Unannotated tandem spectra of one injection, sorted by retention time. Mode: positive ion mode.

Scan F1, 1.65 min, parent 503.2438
Product m/z = 59.0628 88.1102 104.1112 105.0711 119.0473 119.0861 120.9676 164.0073 165.0107 233.0867 251.0969 251.1121 297.0746 339.2921 340.2827 340.2995 362.2746 383.1797 397.1789 415.2004 421.3169 444.2724 459.2468 460.2472 486.2812 486.2983 486.3538 503.2426
rel. int. = 17 3 2 6 3 6 2 3 2 2 3 2 3 2 4 10 5 3 2 2 2 13 4 30 2 2 13 100

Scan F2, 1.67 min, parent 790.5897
Product m/z = 89.0603 133.0847 177.1099 221.1348 309.1924 591.3530 605.5424 773.5376 790.5854
rel. int. = 1 2 1 1 1 11 10 1 100

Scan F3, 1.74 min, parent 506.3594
Product m/z = 59.0627 100.1149 104.1019 104.1104 124.9341 125.0009 167.9794 167.9895 184.0654 365.2671 365.2910 393.3176 433.1591 445.2076 445.2257 446.1972 446.2242 461.1869 488.2496 488.3385 489.2209 506.3584
rel. int. = 1 1 1 3 1 1 1 1 3 3 4 2 8 21 4 7 1 22 2 1 1 100

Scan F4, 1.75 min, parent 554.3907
Product m/z = 104.1068 184.0729 413.3006 457.2012 478.3202 496.3389 518.2493 554.3854
rel. int. = 2 9 3 2 4 100 3 14

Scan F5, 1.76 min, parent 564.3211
Product m/z = 74.1079 88.1134 119.0860 133.0659 229.0001 279.1263 366.1983 413.1970 427.1617 435.1596 440.1969 454.3631 477.2155 504.2428 504.2789 505.2421 506.2435 506.3620 529.3126 546.3376 547.2678 547.3063 562.5335 564.3209
rel. int. = 1 22 3 2 2 3 1 8 1 5 1 1 5 3 2 1 1 2 2 2 13 1 2 100

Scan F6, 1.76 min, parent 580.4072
Product m/z = 184.0725 301.1385 302.1430 504.3423 522.3527 580.4039
rel. int. = 16 7 6 5 100 17

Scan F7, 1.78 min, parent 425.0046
Product m/z = 89.0595 133.0854 134.0880 151.0980 177.1118 195.1245 239.1480 240.1522 407.2558 407.3383 408.2597 408.3399
rel. int. = 16 23 5 4 10 4 100 35 3 27 5 39

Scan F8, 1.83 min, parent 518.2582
Product m/z = 104.1070 145.0677 146.9821 313.2735 321.1776 321.2145 401.1844 415.2385 457.2027 457.8015 459.2486 475.2164 483.2653 518.2515
rel. int. = 10 2 4 8 6 3 2 2 59 3 100 9 2 39

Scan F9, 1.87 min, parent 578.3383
Product m/z = 88.1126 229.0050 282.2800 300.2896 321.2104 435.1644 449.1521 457.2014 475.2175 491.2242 517.1645 518.2551 578.3314
rel. int. = 17 2 8 6 2 6 2 65 2 3 3 55 100

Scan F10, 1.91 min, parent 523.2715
Product m/z = 59.0623 86.0967 104.1074 105.1111 124.9989 184.0733 185.0760 340.2903 505.3468 521.6940 523.2652
rel. int. = 14 3 20 4 4 100 29 5 60 5 50

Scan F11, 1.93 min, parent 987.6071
Product m/z = 339.2905 367.2828 462.2941 480.3074 508.3011 987.6018
rel. int. = 4 13 5 30 20 100

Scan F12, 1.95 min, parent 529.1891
Product m/z = 133.0873 328.2013 329.2094 330.2112 473.1253 488.2012 512.4041 529.1912
rel. int. = 2 3 5 2 69 3 3 100

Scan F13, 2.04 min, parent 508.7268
Product m/z = 308.2932 367.2839 368.2885 453.1281 491.2309
rel. int. = 2 100 8 3 2

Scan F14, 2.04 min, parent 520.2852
Product m/z = 171.1162 227.0468 283.1124 313.1183 369.1801 447.1928 503.2505 520.2875
rel. int. = 2 2 3 17 3 31 100 22

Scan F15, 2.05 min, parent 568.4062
Product m/z = 184.0738 492.3466 510.3549 568.4059
rel. int. = 10 6 100 19

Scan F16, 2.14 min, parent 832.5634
Product m/z = 119.0861 254.2821 282.2792 284.2933 301.2892 302.3048 397.1982 531.2755 532.3265 553.2587 554.2589 659.5878 832.5698
rel. int. = 1 1 1 6 1 30 1 5 1 10 23 2 100

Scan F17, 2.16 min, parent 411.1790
Product m/z = 59.0590 89.0607 105.0699 133.0648 135.0754 137.0997 151.0714 157.0957 243.1021 261.1139 277.1074 296.1687 296.1853 304.7033 310.1713 351.2064 402.8115 411.1801
rel. int. = 2 2 4 71 2 3 3 2 9 4 8 2 11 11 3 5 3 100

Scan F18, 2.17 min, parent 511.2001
Product m/z = 86.0971 104.1074 105.1108 124.9998 184.0725 185.0760 258.1110 327.2874 328.2958 434.2708 455.1332 492.3400 493.3450 511.1979
rel. int. = 1 7 2 2 37 8 1 1 2 1 29 1 20 100

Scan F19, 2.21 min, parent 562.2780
Product m/z = 119.0848 433.1445 441.2042 459.2094 501.1689 502.2603 503.2545 531.2664
rel. int. = 2 3 87 3 4 100 7 5

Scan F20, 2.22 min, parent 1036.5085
Product m/z = 119.0848 397.2006 411.1809 506.3577 531.2734 548.2968 1036.5094
rel. int. = 2 5 3 8 100 54 67

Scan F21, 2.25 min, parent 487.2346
Product m/z = 151.0511 176.9909 217.0976 235.1090 281.0695 364.2929 426.2455 443.2536 444.2555
rel. int. = 2 7 8 19 14 2 11 16 100

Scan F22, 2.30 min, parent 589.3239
Product m/z = 59.0637 311.2563 531.2695 587.4492 589.3277
rel. int. = 13 2 1 1 100

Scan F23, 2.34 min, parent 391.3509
Product m/z = 59.0627 71.0881 113.1323 149.0229 167.0338 261.1467 279.1605 331.1459 391.3497
rel. int. = 4 2 3 100 13 3 9 4 13

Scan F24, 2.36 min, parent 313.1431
Product m/z = 59.0629 65.0412 91.0544 121.0276 149.0229 170.0409 205.0838 235.1435 239.0715 245.2199 281.2396 295.1926 295.2325 296.2045 296.2239 313.1477
rel. int. = 3 3 62 3 100 2 23 5 3 2 2 43 4 3 8 60

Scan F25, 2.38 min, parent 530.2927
Product m/z = 104.1031 119.0852 133.0626 157.0999 177.0901 181.0992 199.1247 201.0917 213.1279 227.1004 245.1157 301.1389 315.1682 319.1732 319.1944 361.1878 363.1903 367.2822 379.1884 389.2935 389.3150 471.2791 471.3141 472.3388 485.2244 495.3170 513.2524 530.2866
rel. int. = 5 23 5 5 11 6 4 13 6 14 15 5 4 16 4 4 23 6 49 12 5 7 14 12 52 9 7 100

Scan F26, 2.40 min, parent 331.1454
Product m/z = 92.0561 98.9834 119.0839 129.0656 145.1034 147.0818 149.0214 150.0309 205.1008 206.0891 208.1235 220.1243 223.1468 225.0640 233.1306 235.1480 236.1150 237.1627 251.1423 281.0997 313.1301 314.1465 314.2757 331.1448
rel. int. = 2 6 4 2 2 3 5 4 10 3 2 75 9 8 2 73 5 5 13 4 3 6 4 100

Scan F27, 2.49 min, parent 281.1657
Product m/z = 94.0374 121.0298 122.0288 123.0305 149.0216 150.0260 151.0274 205.0851 206.0893 207.0899 281.1646
rel. int. = 2 5 4 3 57 82 100 5 10 22 31

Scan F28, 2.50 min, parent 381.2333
Product m/z = 102.1274 103.0875 103.1319 260.9601 271.2513 289.2578 321.2090 322.2094 339.2199 363.2928 363.3283 364.3031 381.2353
rel. int. = 16 3 9 2 3 5 100 7 6 5 8 3 14

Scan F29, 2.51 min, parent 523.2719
Product m/z = 59.0636 88.1152 184.0709 185.0792 235.1528 301.1351 313.1361 321.2008 331.1494 403.2072 436.3755 436.3985 463.2178 479.2268 521.6030 523.2712
rel. int. = 10 1 4 1 1 1 1 1 1 11 3 1 4 2 2 100

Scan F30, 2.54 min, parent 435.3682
Product m/z = 83.0524 88.1193 89.0600 133.0845 133.0951 157.0800 165.0304 183.0402 195.1130 198.9904 229.0002 229.0087 239.1499 261.0379 375.2313 377.1210 377.1380 417.3188 418.2564 435.3625
rel. int. = 5 3 19 5 3 7 14 10 2 12 12 4 82 7 14 7 3 12 12 100

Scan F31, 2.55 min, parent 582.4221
Product m/z = 104.1051 184.0710 219.1750 337.0182 459.2348 469.1024 506.3507 520.2774 521.2971 522.2681 524.3718 525.1680 526.1881 565.2487 582.4204
rel. int. = 2 8 2 8 8 2 5 7 2 9 100 2 14 3 15

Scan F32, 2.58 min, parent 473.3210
Product m/z = 59.0628 85.0301 144.1011 293.2396 295.1894 315.2302 353.2552 413.2497 413.3444 473.3223
rel. int. = 6 1 1 1 1 2 1 1 1 100

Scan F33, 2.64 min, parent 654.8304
Product m/z = 337.0237 393.0853 469.1165 525.1788 526.1836 581.2411 582.2461 637.3034 638.3094
rel. int. = 6 6 3 17 3 59 14 100 48

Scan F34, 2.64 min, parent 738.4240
Product m/z = 101.1086 102.0913 102.1283 525.1882 581.2377 623.5034 637.3027 659.2897 736.0591 738.4143
rel. int. = 1 2 17 1 7 1 23 1 1 100

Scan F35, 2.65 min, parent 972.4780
Product m/z = 581.2415 637.3030 638.3060 654.3304 655.3322 972.4786
rel. int. = 13 100 8 38 3 34

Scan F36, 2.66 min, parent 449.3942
Product m/z = 59.0630 414.3375 431.3323 431.3645 449.3922
rel. int. = 27 4 4 4 100

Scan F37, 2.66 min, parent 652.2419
Product m/z = 184.0745 189.9870 581.2480 635.2570 635.2894 637.2939 637.3287 643.3217
rel. int. = 6 2 8 6 100 7 5 5

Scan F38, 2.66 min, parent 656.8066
Product m/z = 337.0253 525.1774 526.1846 527.1862 581.2426 582.2448 583.2477 584.2507 637.3042 638.3135 639.3116 640.3138 654.3311 656.8064
rel. int. = 2 4 4 7 18 10 33 3 57 5 100 9 10 22

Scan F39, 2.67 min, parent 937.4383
Product m/z = 301.1414 659.2861 937.4366
rel. int. = 34 92 100

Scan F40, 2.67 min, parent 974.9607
Product m/z = 581.2410 637.3038 638.3030 639.3085 654.3288 655.3347 659.2852 660.2886 966.4354 974.9561
rel. int. = 10 100 13 5 24 3 71 5 3 98

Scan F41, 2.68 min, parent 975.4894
Product m/z = 581.2401 582.2488 637.3053 638.3052 639.3093 654.3299 655.3344 659.2845 660.2880 966.9434
rel. int. = 11 5 100 49 3 23 11 68 34 7

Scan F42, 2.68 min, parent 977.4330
Product m/z = 659.2855 660.2878 977.4331
rel. int. = 85 6 100

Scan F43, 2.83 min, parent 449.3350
Product m/z = 59.0622 171.1524 389.3405 449.3401
rel. int. = 47 2 5 100

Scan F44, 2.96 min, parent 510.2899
Product m/z = 104.1071 125.0001 167.9803 184.0730 283.1719 327.2959 343.2256 449.2396 467.2483 467.2668 492.3378 492.3596 493.4214 508.7592 510.2903
rel. int. = 5 1 4 8 2 1 1 30 1 1 1 2 2 1 100

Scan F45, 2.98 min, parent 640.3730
Product m/z = 101.1052 102.1278 331.0902 499.3759 539.2558 578.2051 580.1956 597.3339 597.3575 597.3753 622.3791 640.3810
rel. int. = 1 12 1 4 1 1 1 1 3 1 2 100

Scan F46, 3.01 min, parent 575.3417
Product m/z = 59.0623 119.0867 149.0228 150.0270 161.1338 205.0845 206.0887 231.0634 279.1124 279.1574 280.1610 296.1828 297.1708 297.1903 321.0461 335.1718 335.1836 377.0961 433.1504 473.2701 488.3096 493.3399 512.2775 515.1166 515.1951 517.3838 531.2733 531.2908
rel. int. = 5 5 57 22 2 55 25 2 5 96 100 9 2 10 2 5 15 20 57 9 3 14 3 6 3 4 6 15

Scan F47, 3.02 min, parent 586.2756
Product m/z = 243.9691 487.2675 488.3097 525.2272 526.2558 526.3245 528.2828 541.2978 569.3704 586.2750
rel. int. = 8 3 5 100 61 4 4 4 4 81

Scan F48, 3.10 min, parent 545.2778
Product m/z = 165.0308 183.0409 229.0021 379.1073 435.1663 545.2795
rel. int. = 3 10 24 8 100 53

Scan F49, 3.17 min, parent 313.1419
Product m/z = 65.0419 81.0758 91.0543 121.0351 149.0221 170.1110 205.0832 212.1269 239.0658 263.2296 271.1601 271.1775 271.2600 281.2465 296.1801 313.1438
rel. int. = 2 3 74 3 100 2 38 3 2 2 3 2 7 6 11 70

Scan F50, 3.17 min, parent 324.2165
Product m/z = 59.0533 95.0850 113.0657 149.0228 205.0825 264.0179 279.0898 279.1204 279.1574 289.1208 289.1857 307.1701 307.1787 307.2604 324.2195
rel. int. = 1 1 1 36 11 1 2 1 36 1 1 1 1 1 100

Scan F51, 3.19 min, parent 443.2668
Product m/z = 309.2086 323.2246 324.2272 341.2337 383.2473 443.2619
rel. int. = 62 100 3 5 34 88

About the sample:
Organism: Mus musculus
Treatment: high-fat diet plus streptozotocin
Time: 16 weeks of age
Material: sciatic nerve
Strain: C57BL/6
Title: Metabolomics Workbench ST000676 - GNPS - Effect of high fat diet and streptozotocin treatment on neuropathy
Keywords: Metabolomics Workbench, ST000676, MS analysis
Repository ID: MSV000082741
